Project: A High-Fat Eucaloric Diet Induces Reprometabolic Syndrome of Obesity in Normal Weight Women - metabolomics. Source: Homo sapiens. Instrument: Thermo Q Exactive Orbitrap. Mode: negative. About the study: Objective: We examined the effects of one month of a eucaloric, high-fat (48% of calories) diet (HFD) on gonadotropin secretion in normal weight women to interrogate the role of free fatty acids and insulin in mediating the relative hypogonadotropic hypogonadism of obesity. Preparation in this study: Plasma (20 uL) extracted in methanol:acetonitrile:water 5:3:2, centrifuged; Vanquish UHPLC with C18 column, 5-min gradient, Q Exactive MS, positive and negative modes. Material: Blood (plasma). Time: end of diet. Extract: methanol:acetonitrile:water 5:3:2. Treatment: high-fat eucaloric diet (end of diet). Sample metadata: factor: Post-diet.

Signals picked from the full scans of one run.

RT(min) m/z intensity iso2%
0.64 113.023 5.4e6 -
0.64 161.045 5.3e6 1
0.64 359.120 5.2e6 3
0.64 239.077 4.9e6 2
0.64 118.050 4.3e6 -
0.64 101.023 4.0e6 -
0.64 71.012 3.5e6 -
0.64 143.034 3.3e6 -
0.64 298.115 2.1e6 2
0.64 174.088 2.0e6 -
0.64 284.099 1.4e6 -
0.64 268.104 1.3e6 -
0.64 131.034 1.3e6 -
0.64 87.007 1.3e6 -
0.64 177.040 1.2e6 17
0.64 149.044 1.2e6 -
0.64 277.033 1.1e6 -
0.64 254.088 7.7e5 -
0.64 131.081 7.6e5 -
0.64 354.152 6.5e5 -
0.64 309.119 6.1e5 -
0.64 466.053 6.0e5 -
0.65 178.050 8.8e5 -
0.66 310.126 1.2e6 -
0.66 294.120 6.1e5 -
0.67 114.055 5.3e6 -
0.67 223.082 1.8e6 -
0.67 163.060 1.7e6 7
0.67 260.024 1.3e6 -
0.67 153.018 1.1e6 -
0.67 151.039 1.0e6 -
0.67 209.066 8.6e5 -
0.67 93.033 7.4e5 -
0.68 137.023 2.3e8 1
0.68 116.070 2.5e7 -
0.68 194.045 9.0e6 -
0.68 172.991 7.3e6 4
0.68 180.066 6.3e6 -
0.68 112.050 5.2e6 -
0.68 93.033 4.3e6 -
